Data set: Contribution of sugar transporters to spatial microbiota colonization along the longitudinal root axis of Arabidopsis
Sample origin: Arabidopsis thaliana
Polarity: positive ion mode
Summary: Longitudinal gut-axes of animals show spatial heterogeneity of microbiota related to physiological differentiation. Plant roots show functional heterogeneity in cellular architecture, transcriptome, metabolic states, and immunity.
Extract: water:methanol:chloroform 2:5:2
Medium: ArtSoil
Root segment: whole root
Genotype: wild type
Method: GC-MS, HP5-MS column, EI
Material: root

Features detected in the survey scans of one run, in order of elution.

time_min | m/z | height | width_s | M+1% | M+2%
18.06 | 219.123 | 3.3e3 | 2 | - | -
18.06 | 451.234 | 3.0e3 | 2 | 37 | -
18.06 | 205.108 | 3.0e3 | 2 | - | -
18.06 | 375.159 | 4.3e3 | 2 | 36 | 22
18.08 | 127.029 | 2.8e3 | 33 | - | -
18.10 | 116.057 | 7.1e3 | 2 | - | -
18.10 | 128.057 | 5.6e3 | 2 | - | -
18.10 | 131.079 | 8.0e3 | 2 | - | -
18.10 | 338.299 | 5.1e3 | 2 | 28 | -
18.10 | 144.089 | 4.8e3 | 2 | - | -
18.12 | 415.052 | 1.0e4 | 1 | 35 | 27
18.12 | 267.011 | 8.4e3 | 2 | 26 | -
18.12 | 401.001 | 7.8e3 | 2 | 41 | 24
18.12 | 369.134 | 4.8e3 | 2 | 37 | 30
18.12 | 208.040 | 4.5e3 | 2 | - | -
18.12 | 433.208 | 3.2e3 | 2 | 42 | 31
18.12 | 299.079 | 3.1e3 | 2 | - | -
18.12 | 209.037 | 2.8e3 | 3 | - | -
18.12 | 284.060 | 2.8e3 | 1 | - | -
18.12 | 331.169 | 2.4e4 | 2 | 33 | 17
18.12 | 191.098 | 2.3e4 | 2 | 19 | 10
18.12 | 341.030 | 2.2e4 | 2 | 34 | 22
18.12 | 207.040 | 2.2e4 | 2 | - | -
18.12 | 295.113 | 9.4e3 | 2 | 31 | 18
18.12 | 421.222 | 6.8e3 | 2 | 42 | 24
18.12 | 307.167 | 6.0e3 | 2 | 32 | 18
18.12 | 326.983 | 5.8e3 | 2 | - | -
18.12 | 325.002 | 4.7e3 | 2 | - | -
18.12 | 475.022 | 3.3e3 | 2 | - | -
18.12 | 460.974 | 3.1e3 | 2 | - | -
18.12 | 89.045 | 3.0e3 | 2 | - | -
18.12 | 97.032 | 2.9e3 | 2 | - | -
18.12 | 399.018 | 2.8e3 | 2 | - | -
18.12 | 189.084 | 2.7e3 | 3 | - | -
18.12 | 259.127 | 9.9e3 | 2 | 21 | -
18.12 | 205.112 | 7.2e3 | 2 | - | -
18.12 | 319.168 | 7.2e3 | 2 | - | -
18.12 | 305.152 | 6.2e3 | 2 | 33 | -
18.12 | 262.137 | 5.5e3 | 2 | 27 | 11
18.12 | 103.060 | 5.4e3 | 3 | 14 | -
18.12 | 117.041 | 4.2e3 | 3 | - | -
18.12 | 169.074 | 3.6e3 | 2 | - | -
18.12 | 265.037 | 3.3e3 | 2 | - | -
18.12 | 189.082 | 3.1e3 | 2 | - | -
18.13 | 204.107 | 1.1e4 | 2 | - | -
18.13 | 131.076 | 3.5e3 | 3 | - | -
18.13 | 91.057 | 4.5e3 | 2 | 14 | -
18.21 | 78.030 | 4.9e3 | 25 | - | -
18.25 | 117.041 | 7.4e3 | 2 | 11 | -
18.25 | 369.331 | 3.7e3 | 1 | 25 | -
18.25 | 129.042 | 3.6e3 | 2 | - | -
18.26 | 131.077 | 3.5e3 | 2 | - | -
18.29 | 191.098 | 8.1e3 | 2 | 20 | 11
18.29 | 331.169 | 6.7e3 | 2 | - | -
18.29 | 262.138 | 3.6e3 | 2 | 27 | -
18.29 | 205.112 | 3.6e3 | 2 | - | -
18.29 | 259.128 | 3.2e3 | 2 | - | -
18.29 | 421.221 | 2.9e3 | 2 | 44 | 29
18.29 | 217.112 | 1.5e4 | 2 | - | -
18.29 | 319.168 | 4.6e3 | 2 | - | -
18.29 | 307.166 | 4.4e3 | 2 | 33 | -
18.29 | 259.126 | 3.1e3 | 2 | - | -
18.29 | 305.152 | 2.8e3 | 2 | - | -
18.34 | 331.169 | 5.7e3 | 2 | - | -
18.34 | 307.166 | 3.1e3 | 2 | - | -
18.34 | 205.112 | 3.1e3 | 2 | - | -
18.34 | 103.060 | 4.0e3 | 2 | - | -
18.34 | 319.168 | 3.4e3 | 2 | - | -
18.34 | 259.129 | 3.2e3 | 2 | - | -
18.34 | 305.150 | 2.9e3 | 2 | 34 | -
18.40 | 270.119 | 3.8e3 | 2 | - | -
18.40 | 173.067 | 3.4e3 | 2 | - | -
18.40 | 233.111 | 3.0e3 | 2 | 25 | -
18.41 | 331.169 | 7.3e3 | 2 | 36 | 23
18.41 | 197.071 | 6.2e3 | 2 | 19 | -
18.41 | 169.074 | 5.3e3 | 2 | 18 | -
18.41 | 189.083 | 2.7e3 | 4 | - | -
18.43 | 343.167 | 3.2e3 | 2 | - | -
18.43 | 133.051 | 3.1e3 | 4 | - | -
18.43 | 433.219 | 3.0e3 | 2 | - | -
18.43 | 390.141 | 2.7e3 | 2 | - | -
18.43 | 387.155 | 2.1e4 | 2 | 31 | -
18.43 | 389.143 | 9.1e3 | 2 | - | -
18.43 | 191.098 | 7.0e3 | 3 | 19 | -
18.43 | 343.170 | 3.2e3 | 1 | - | -
18.43 | 749.311 | 3.2e3 | 2 | 65 | 50
18.43 | 305.152 | 2.9e3 | 4 | - | -
18.43 | 432.214 | 2.8e3 | 2 | - | -
18.44 | 133.019 | 3.1e3 | 8 | - | -
18.44 | 361.180 | 3.7e3 | 2 | - | -
18.45 | 204.107 | 1.0e4 | 2 | - | -
18.45 | 217.112 | 1.4e4 | 4 | - | -
18.46 | 105.037 | 6.4e3 | 2 | 13 | -
18.46 | 218.115 | 4.0e3 | 5 | - | -
18.47 | 91.057 | 3.3e3 | 2 | - | -
18.52 | 221.092 | 2.2e4 | 2 | 24 | 14
18.52 | 295.112 | 1.2e4 | 2 | - | -
18.52 | 281.060 | 1.1e4 | 2 | 30 | 20
18.52 | 369.134 | 8.5e3 | 2 | 40 | 26
18.52 | 296.113 | 4.1e3 | 2 | - | -
